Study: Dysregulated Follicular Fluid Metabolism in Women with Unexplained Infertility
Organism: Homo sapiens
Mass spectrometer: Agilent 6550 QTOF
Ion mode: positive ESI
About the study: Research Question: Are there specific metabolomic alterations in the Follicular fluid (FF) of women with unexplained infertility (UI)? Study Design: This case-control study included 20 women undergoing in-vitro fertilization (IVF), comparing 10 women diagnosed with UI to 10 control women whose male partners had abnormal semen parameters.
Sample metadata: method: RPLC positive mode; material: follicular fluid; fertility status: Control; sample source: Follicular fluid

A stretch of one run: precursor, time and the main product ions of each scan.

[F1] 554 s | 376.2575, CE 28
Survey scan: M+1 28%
155.9864 8
180.0905 8
201.1628 10
209.1271 34
210.1292 10
218.1266 15
274.1840 10
275.1755 15
292.1977 28
293.1843 25
302.1828 47
303.1873 13
319.1928 50
376.2542 100

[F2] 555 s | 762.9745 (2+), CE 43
104.1059 100
105.0683 11
184.0710 15
226.3764 3
244.5072 4
298.2224 4
403.2040 5
419.2422 5
510.3495 6
528.3411 7
549.4088 5
593.3800 4
967.5020 3
972.7737 4

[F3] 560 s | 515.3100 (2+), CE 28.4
104.1064 100
105.1072 7
112.9891 4
125.0010 4
162.9458 12
184.0713 17
240.0982 5
313.2724 5
329.6387 6
431.1838 10
478.3287 13
485.7728 5
513.3849 4
534.2824 6

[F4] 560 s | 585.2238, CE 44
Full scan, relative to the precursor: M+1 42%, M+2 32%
104.1065 100
166.0622 26
184.0733 26
194.0007 16
213.8889 14
214.8934 19
221.9348 12
244.9022 11
251.9458 14
272.9583 26
273.9676 78
297.1196 19
299.1370 30
420.2058 10

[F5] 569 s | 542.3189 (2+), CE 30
104.1068 100
123.1152 4
133.0852 5
146.9813 19
166.0602 5
179.0784 4
184.0714 15
192.9545 4
222.0173 3
237.9887 4
337.2684 4
483.2432 34
504.3559 4
542.3135 3

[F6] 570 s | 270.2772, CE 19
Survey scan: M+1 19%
111.1183 7
113.0085 7
119.0854 9
131.0825 6
135.0435 6
149.1328 7
157.1047 11
160.1204 8
173.0930 6
175.1473 13
193.0994 7
229.0471 7
254.2438 8
270.2760 100

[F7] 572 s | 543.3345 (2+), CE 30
104.1064 100
105.1098 3
133.0868 3
146.9807 17
162.9448 4
184.0708 13
337.2698 3
341.3008 6
459.2129 3
483.2447 11
484.2449 7
485.2580 6
506.3562 5
513.8014 2

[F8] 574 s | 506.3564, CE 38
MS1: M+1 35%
104.1133 36
107.0832 16
121.1049 21
124.9995 100
126.0165 15
163.0141 69
166.0598 18
181.0223 39
183.1173 14
184.0727 47
189.1566 17
194.9993 19
447.2847 17
506.3540 78

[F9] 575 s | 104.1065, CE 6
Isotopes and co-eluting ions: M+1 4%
104.1058 100
104.2719 2

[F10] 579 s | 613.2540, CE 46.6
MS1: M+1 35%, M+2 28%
104.1064 55
109.0964 11
114.0932 12
133.9810 10
166.0604 56
174.0924 11
184.0816 13
212.8982 22
213.8847 13
257.9375 9
271.9680 19
272.9593 53
273.9670 100
274.9645 12

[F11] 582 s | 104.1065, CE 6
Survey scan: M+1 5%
104.1059 100

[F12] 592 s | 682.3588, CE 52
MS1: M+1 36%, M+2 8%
109.0998 10
147.1153 60
157.0526 14
163.0128 16
180.0638 16
188.9886 13
240.0755 18
254.9775 26
337.0182 100
393.0816 75
397.2403 10
469.1112 26
525.1678 17
581.2478 25
